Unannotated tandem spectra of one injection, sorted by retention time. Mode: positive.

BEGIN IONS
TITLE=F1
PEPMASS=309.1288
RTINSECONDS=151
309.129 100
168.073 17
195.119 14
290.091 13
180.071 13
97.038 11
198.169 11
269.071 11
143.114 10
177.099 9
END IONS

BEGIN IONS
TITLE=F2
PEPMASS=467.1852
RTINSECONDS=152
467.189 100
215.137 5
176.109 5
281.135 5
327.315 4
367.207 4
187.142 4
449.173 4
205.080 4
163.082 4
END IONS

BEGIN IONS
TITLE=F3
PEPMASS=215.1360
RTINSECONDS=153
215.136 100
154.125 41
155.107 41
173.138 41
154.169 35
195.078 31
101.041 27
155.085 27
196.133 27
100.083 26
END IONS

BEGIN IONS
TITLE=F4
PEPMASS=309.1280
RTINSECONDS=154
309.130 100
307.147 20
238.114 13
223.098 12
95.047 12
158.058 12
99.043 11
153.090 10
293.105 10
187.089 10
END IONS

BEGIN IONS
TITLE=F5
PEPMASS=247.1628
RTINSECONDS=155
247.163 100
229.103 22
193.126 19
186.140 16
215.145 14
167.106 14
172.133 14
183.101 14
169.126 13
185.136 13
END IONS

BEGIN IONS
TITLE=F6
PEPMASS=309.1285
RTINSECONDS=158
309.131 100
173.130 26
233.147 26
243.169 26
159.114 25
273.164 24
227.177 24
307.104 24
178.073 22
165.095 22
END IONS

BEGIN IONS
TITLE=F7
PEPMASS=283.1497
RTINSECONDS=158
265.141 100
249.147 88
127.080 67
196.142 65
120.081 55
247.097 55
249.165 55
175.114 53
177.091 52
207.076 52
END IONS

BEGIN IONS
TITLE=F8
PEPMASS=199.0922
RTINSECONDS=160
199.092 100
167.104 22
139.114 21
120.089 17
181.092 16
85.066 16
197.130 15
93.025 15
137.057 14
183.142 14
END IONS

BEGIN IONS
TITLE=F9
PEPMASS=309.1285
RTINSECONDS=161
309.131 100
105.060 19
279.120 16
208.057 16
222.076 14
141.049 14
234.087 13
109.030 12
121.038 12
218.108 12
END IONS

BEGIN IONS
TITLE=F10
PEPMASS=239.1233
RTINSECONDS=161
239.126 100
161.094 36
223.133 34
181.067 28
221.117 27
123.080 24
111.042 23
108.051 21
179.110 21
135.114 20
END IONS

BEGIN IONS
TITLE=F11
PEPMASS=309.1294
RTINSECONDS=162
309.133 100
307.135 23
195.014 19
263.119 19
262.113 18
221.107 17
249.108 17
191.104 16
134.100 16
248.213 16
END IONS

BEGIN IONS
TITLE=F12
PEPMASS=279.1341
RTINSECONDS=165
279.136 100
237.088 51
211.077 48
261.111 48
225.155 46
113.059 31
215.230 30
267.081 29
177.057 27
263.124 27
END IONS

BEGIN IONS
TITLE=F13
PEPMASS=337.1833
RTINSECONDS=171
337.186 100
276.127 19
115.041 17
175.093 17
261.095 16
305.094 16
247.185 16
202.085 15
221.086 15
97.066 15
END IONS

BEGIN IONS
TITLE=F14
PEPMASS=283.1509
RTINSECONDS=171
283.149 100
183.102 46
267.175 35
121.028 31
265.143 29
85.027 26
167.117 25
207.113 25
221.116 25
95.087 24
END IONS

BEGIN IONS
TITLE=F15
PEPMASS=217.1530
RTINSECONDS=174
139.111 100
217.152 73
191.107 52
121.101 50
113.061 49
204.086 41
201.114 38
183.101 34
95.086 33
140.118 31
END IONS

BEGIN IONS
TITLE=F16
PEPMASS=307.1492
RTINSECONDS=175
307.151 100
181.126 19
205.128 18
181.052 18
305.130 18
136.063 17
209.146 17
183.098 17
205.162 17
290.153 17
END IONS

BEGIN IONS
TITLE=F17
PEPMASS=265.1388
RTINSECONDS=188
265.141 100
209.115 15
173.096 7
181.122 7
139.109 7
205.086 6
117.071 5
174.064 5
96.091 4
99.041 4
END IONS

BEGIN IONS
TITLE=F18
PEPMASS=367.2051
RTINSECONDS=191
367.207 100
351.229 26
365.183 25
161.094 22
349.202 22
332.146 21
98.068 21
333.158 19
365.139 19
127.078 19
END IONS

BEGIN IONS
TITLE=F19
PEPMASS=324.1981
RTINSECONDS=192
113.060 100
135.107 31
155.110 30
249.148 30
139.078 22
125.063 21
144.138 20
228.078 20
322.186 20
125.099 19
END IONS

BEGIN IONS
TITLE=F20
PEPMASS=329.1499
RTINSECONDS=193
211.076 100
295.188 49
311.125 26
191.143 23
199.011 23
212.147 23
299.102 22
133.103 21
167.105 21
291.199 21
END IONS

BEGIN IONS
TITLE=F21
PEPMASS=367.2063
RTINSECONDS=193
367.208 100
365.182 14
331.188 12
125.088 11
143.918 11
350.200 11
287.105 10
349.208 10
127.082 10
160.087 10
END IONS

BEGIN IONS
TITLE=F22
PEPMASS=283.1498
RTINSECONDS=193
283.151 100
199.093 31
223.104 31
249.152 31
123.078 29
125.059 29
168.061 29
154.092 28
167.067 28
113.061 27
END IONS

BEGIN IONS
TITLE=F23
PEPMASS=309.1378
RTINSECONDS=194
309.134 100
291.134 40
293.216 25
159.118 14
275.134 13
113.057 12
195.101 12
292.195 12
109.066 12
273.176 12
END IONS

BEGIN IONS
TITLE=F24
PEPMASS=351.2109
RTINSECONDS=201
351.216 100
333.204 49
220.101 23
239.129 22
227.108 22
192.088 21
201.112 21
281.106 21
151.098 20
99.055 20
END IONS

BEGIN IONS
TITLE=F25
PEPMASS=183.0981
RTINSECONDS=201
183.098 100
123.080 40
156.136 32
176.077 31
164.114 30
115.039 29
158.145 29
113.065 28
123.118 26
141.956 25
END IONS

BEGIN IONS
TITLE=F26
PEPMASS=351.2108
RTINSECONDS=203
351.212 100
333.200 10
315.187 10
349.195 8
233.116 7
317.134 7
113.063 6
165.075 6
210.124 6
217.165 6
END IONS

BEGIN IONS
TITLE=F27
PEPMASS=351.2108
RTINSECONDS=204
351.213 100
349.193 22
293.175 13
235.094 12
333.204 11
109.066 10
217.132 10
227.005 10
251.101 10
235.161 9
END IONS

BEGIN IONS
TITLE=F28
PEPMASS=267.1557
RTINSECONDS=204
267.155 100
183.098 20
205.129 20
143.106 19
183.063 19
265.142 19
249.142 17
108.090 16
151.078 16
163.886 16
END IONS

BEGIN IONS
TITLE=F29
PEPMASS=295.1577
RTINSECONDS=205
93.073 100
132.058 94
209.077 67
255.086 64
279.149 59
211.066 53
225.094 53
233.110 53
209.149 52
277.114 52
END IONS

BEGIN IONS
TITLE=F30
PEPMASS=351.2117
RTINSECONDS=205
351.212 100
333.209 14
235.098 9
349.158 8
315.155 8
293.176 7
112.045 7
203.108 6
183.079 5
217.021 5
END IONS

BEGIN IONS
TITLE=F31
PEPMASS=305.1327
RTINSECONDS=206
113.060 100
305.132 49
248.061 34
207.141 32
156.083 31
289.122 28
113.092 27
137.010 27
149.131 27
163.074 26
END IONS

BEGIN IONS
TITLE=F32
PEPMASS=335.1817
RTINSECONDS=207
335.180 100
133.097 35
167.068 31
99.041 28
215.063 27
227.104 27
209.143 26
189.129 24
203.091 23
276.090 23
END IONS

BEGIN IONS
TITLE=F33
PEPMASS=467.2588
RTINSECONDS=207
467.259 100
451.262 25
169.102 20
248.105 18
171.113 18
137.055 17
239.135 17
101.069 16
295.102 16
465.246 16
END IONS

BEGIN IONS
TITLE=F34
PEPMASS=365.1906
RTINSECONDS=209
365.192 100
363.186 42
331.185 29
347.179 27
123.047 26
157.100 23
99.079 23
99.042 21
206.079 20
150.098 20
END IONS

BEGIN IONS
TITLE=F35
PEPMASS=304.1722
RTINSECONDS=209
137.058 100
113.060 85
285.163 37
122.030 37
181.070 27
227.089 25
285.063 23
143.087 22
288.202 22
117.090 21
END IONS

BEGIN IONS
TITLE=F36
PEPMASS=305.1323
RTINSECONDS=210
113.059 100
305.133 94
137.063 41
114.060 32
176.080 32
142.091 28
303.207 27
303.184 26
218.149 26
169.103 24
END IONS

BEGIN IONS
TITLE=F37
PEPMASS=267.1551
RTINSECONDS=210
267.158 100
249.145 26
189.124 24
113.059 15
251.123 15
112.036 14
241.073 14
85.027 14
189.050 14
171.103 13
END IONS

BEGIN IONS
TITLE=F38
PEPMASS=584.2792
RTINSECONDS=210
184.072 100
584.285 81
181.050 61
581.352 60
560.207 32
454.165 27
127.114 26
184.043 25
207.131 25
292.130 25
END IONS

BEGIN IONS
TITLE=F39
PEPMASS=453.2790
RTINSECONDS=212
451.265 100
453.277 50
451.233 25
417.214 16
303.128 15
435.232 13
250.139 13
283.137 13
265.146 12
85.065 11
END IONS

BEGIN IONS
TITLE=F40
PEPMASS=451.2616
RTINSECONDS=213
451.268 100
449.253 38
177.125 30
433.246 29
155.108 28
267.154 27
141.129 20
150.106 20
265.090 20
277.104 19
END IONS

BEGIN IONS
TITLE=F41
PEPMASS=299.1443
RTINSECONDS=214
299.146 100
281.138 21
263.163 18
151.086 17
111.078 14
197.114 14
111.117 14
290.160 14
99.045 13
95.086 13
END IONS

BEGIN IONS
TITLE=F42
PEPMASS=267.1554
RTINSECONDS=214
267.155 100
163.151 22
192.154 21
243.085 15
171.095 14
223.131 14
83.050 13
173.086 13
191.104 13
229.069 13
END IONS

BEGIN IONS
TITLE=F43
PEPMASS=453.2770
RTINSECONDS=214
453.283 100
451.262 34
435.273 15
111.048 12
141.056 11
438.190 10
451.190 10
206.128 10
280.076 9
241.145 9
END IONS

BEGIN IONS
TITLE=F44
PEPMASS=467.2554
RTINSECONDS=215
467.261 100
465.247 56
241.111 35
293.160 25
309.167 25
445.688 22
286.117 20
385.179 20
211.130 19
262.084 19
END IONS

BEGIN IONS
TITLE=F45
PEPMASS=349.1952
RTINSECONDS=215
349.195 100
313.164 20
150.062 17
193.080 17
331.177 16
81.069 14
113.057 14
205.137 14
99.045 13
159.106 13
END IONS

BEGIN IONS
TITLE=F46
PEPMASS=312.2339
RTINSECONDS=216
165.077 100
228.141 97
93.074 95
171.118 92
251.192 90
277.188 90
114.090 87
125.052 85
252.086 85
267.139 85
END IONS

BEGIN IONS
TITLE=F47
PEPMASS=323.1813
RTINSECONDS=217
323.180 100
265.148 25
113.060 24
225.146 22
254.117 20
97.034 18
204.037 17
247.125 17
249.126 16
125.101 15
END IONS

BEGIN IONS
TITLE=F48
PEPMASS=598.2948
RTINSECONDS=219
184.073 100
598.298 40
184.046 10
185.078 6
429.817 4
595.334 4
375.180 4
395.182 4
153.087 4
431.131 4
END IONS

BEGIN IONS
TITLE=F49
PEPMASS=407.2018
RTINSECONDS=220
407.203 100
251.129 27
293.136 12
233.115 12
345.200 11
405.187 11
390.192 10
373.236 9
149.105 9
151.044 9
END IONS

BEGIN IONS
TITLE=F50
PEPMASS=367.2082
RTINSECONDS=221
367.207 100
183.102 47
99.044 44
349.196 36
331.191 27
365.227 27
169.095 25
127.075 24
251.120 23
185.136 22
END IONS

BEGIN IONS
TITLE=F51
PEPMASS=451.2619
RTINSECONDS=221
451.268 100
449.248 20
245.139 18
295.148 16
89.058 12
163.074 9
393.241 9
432.257 8
102.069 8
208.080 8
END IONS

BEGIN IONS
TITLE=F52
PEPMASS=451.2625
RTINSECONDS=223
451.265 100
449.252 33
205.120 20
435.277 19
293.134 17
431.237 17
291.158 12
179.071 12
336.658 12
381.098 11
END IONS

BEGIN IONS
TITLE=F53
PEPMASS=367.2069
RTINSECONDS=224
195.099 100
365.192 62
367.205 49
165.094 24
267.154 19
121.100 17
233.071 16
235.152 16
268.165 16
365.139 16
END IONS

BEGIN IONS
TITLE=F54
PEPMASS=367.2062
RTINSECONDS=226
367.209 100
365.189 72
99.045 40
267.160 39
157.158 37
350.205 36
338.275 35
164.118 34
225.121 34
121.058 33
END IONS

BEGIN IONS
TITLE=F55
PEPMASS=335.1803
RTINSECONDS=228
335.182 100
333.162 29
219.194 19
187.086 17
318.152 17
221.150 14
205.085 14
110.030 13
176.069 13
271.135 13
END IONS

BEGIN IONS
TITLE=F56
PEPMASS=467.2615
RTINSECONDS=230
467.265 100
465.254 57
99.080 54
251.125 50
449.254 47
211.115 32
363.215 28
321.195 27
189.154 26
268.127 26
END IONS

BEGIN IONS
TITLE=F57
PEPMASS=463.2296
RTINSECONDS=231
431.225 100
463.231 98
217.088 89
263.130 89
210.159 70
225.113 70
461.240 70
233.118 68
306.263 68
355.199 68
END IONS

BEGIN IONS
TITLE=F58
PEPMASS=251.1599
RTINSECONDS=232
251.159 100
233.154 13
169.139 9
234.142 9
95.084 8
159.068 8
169.121 7
181.051 7
235.171 7
99.081 7
END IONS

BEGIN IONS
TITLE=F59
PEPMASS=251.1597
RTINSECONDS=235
251.162 100
169.120 15
198.054 8
133.071 8
211.098 7
109.101 7
107.082 6
109.122 6
156.079 6
233.154 6
END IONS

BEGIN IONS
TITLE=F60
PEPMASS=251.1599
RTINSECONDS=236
251.160 100
148.124 10
165.125 10
105.003 10
133.113 9
206.159 9
114.998 9
93.070 8
233.153 8
241.117 8
END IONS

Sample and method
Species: Homo sapiens
Instrument: maXis
Preparation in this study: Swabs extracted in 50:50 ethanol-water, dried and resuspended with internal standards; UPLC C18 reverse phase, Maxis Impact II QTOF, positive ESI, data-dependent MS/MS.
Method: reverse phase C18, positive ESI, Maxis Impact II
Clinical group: healthy
Time: Week 3
Material: skin swab, lower back
Data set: Lululemon clothes study
